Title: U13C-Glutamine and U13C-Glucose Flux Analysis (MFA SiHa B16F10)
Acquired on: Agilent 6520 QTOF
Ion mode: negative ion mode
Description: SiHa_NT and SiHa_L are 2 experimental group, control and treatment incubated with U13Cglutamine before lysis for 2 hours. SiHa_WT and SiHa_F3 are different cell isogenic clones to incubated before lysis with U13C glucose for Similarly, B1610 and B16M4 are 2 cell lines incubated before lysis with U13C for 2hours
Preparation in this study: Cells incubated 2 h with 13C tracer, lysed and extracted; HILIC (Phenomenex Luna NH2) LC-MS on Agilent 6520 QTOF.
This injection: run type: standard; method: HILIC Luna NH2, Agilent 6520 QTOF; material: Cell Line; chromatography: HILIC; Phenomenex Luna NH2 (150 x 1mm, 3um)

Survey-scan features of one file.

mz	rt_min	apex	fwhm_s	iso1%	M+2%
551.816	26.80	1.4e3	16	-	-
270.887	26.80	1.2e3	13	-	-
157.123	26.80	8.8e2	7	-	-
505.283	26.81	8.8e2	4	-	-
409.205	26.81	7.2e2	6	-	-
465.286	26.83	8.1e2	6	-	-
594.323	26.83	8.1e2	24	-	-
651.365	26.83	7.6e2	5	-	-
656.351	26.83	7.6e2	6	-	-
235.922	26.83	7.3e2	29	-	-
208.937	26.85	1.5e3	10	-	-
418.243	26.85	1.2e3	10	-	-
157.950	26.85	7.1e2	12	-	-
350.916	26.85	7.1e2	7	-	-
295.889	26.88	1.4e3	76	-	-
592.331	26.88	1.1e3	13	-	-
684.358	26.88	8.2e2	6	-	-
783.423	26.88	8.0e2	5	-	-
195.032	26.90	1.6e3	77	-	-
233.062	26.90	1.3e3	10	-	-
659.366	26.90	1.2e3	9	-	-
235.112	26.90	1.0e3	19	-	-
667.363	26.90	8.4e2	10	-	-
478.275	26.90	8.1e2	13	-	-
609.344	26.91	1.1e3	10	-	-
477.290	26.91	1.1e3	15	-	-
402.196	26.91	1.0e3	13	-	-
683.367	26.91	1.0e3	23	-	-
703.369	26.91	9.6e2	9	-	-
120.037	26.93	1.3e3	14	-	-
593.344	26.93	9.3e2	12	-	-
637.353	26.93	8.6e2	8	-	-
611.338	26.93	7.6e2	9	-	-
622.333	26.93	7.6e2	15	-	-
192.907	26.93	7.4e2	12	-	-
534.321	26.93	7.1e2	16	-	-
444.256	26.93	7.0e2	9	-	-
657.347	26.95	1.2e3	12	-	-
474.287	26.95	1.1e3	19	-	-
175.958	26.95	8.4e2	35	-	-
642.328	26.95	8.1e2	6	-	-
523.282	26.95	7.5e2	6	-	-
666.372	26.95	7.3e2	13	-	-
334.147	26.96	9.7e2	11	-	-
633.372	26.96	9.6e2	12	-	-
713.373	26.96	8.4e2	12	-	-
671.359	26.98	1.1e3	30	-	-
574.313	26.98	1.0e3	23	-	-
629.343	26.98	9.2e2	16	-	-
661.360	26.98	8.8e2	13	-	-
575.310	26.98	7.6e2	7	-	-
693.379	26.98	7.5e2	15	-	-
390.965	27.00	1.1e3	36	-	-
623.357	27.00	1.1e3	17	-	-
727.390	27.00	1.1e3	22	-	-
193.061	27.00	9.5e2	8	-	-
682.367	27.00	9.1e2	22	-	-
695.369	27.00	9.0e2	12	-	-
689.368	27.00	8.8e2	18	-	-
627.341	27.00	8.7e2	20	-	-
466.288	27.00	8.7e2	6	-	-
785.402	27.00	8.3e2	14	-	-
143.108	27.00	7.1e2	33	-	-
391.239	27.01	1.2e3	27	-	-
715.377	27.01	1.1e3	8	-	-
649.362	27.01	1.0e3	24	-	-
476.308	27.01	1.0e3	8	-	-
711.381	27.01	9.5e2	26	-	-
350.112	27.01	8.6e2	8	-	-
677.363	27.01	7.9e2	17	-	-
192.910	27.01	7.7e2	23	-	-
565.325	27.01	7.2e2	6	-	-
491.296	27.03	1.2e3	21	-	-
621.360	27.03	9.9e2	12	-	-
639.356	27.03	9.0e2	9	-	-
567.311	27.03	7.9e2	13	-	-
731.386	27.03	7.2e2	11	-	-
758.401	27.03	7.0e2	9	-	-
448.267	27.05	1.5e3	25	-	-
345.015	27.05	1.3e3	30	-	-
673.363	27.05	1.3e3	12	-	-
465.281	27.05	1.3e3	21	-	-
483.306	27.05	1.2e3	10	-	-
689.379	27.05	9.4e2	18	-	-
631.343	27.05	8.8e2	5	-	-
638.343	27.05	8.7e2	16	-	-
713.383	27.05	8.2e2	29	-	-
725.402	27.05	8.2e2	20	-	-
329.232	27.05	8.1e2	14	-	-
523.291	27.05	7.8e2	9	-	-
653.357	27.05	7.6e2	29	-	-
779.396	27.05	7.0e2	9	-	-
330.998	27.06	1.6e3	23	-	-
304.169	27.06	1.4e3	24	-	-
783.433	27.06	1.2e3	13	-	-
277.121	27.06	1.1e3	31	-	-
393.152	27.06	9.9e2	14	-	-
171.140	27.06	9.7e2	36	-	-
656.344	27.06	9.2e2	12	-	-
718.376	27.06	8.9e2	16	-	-
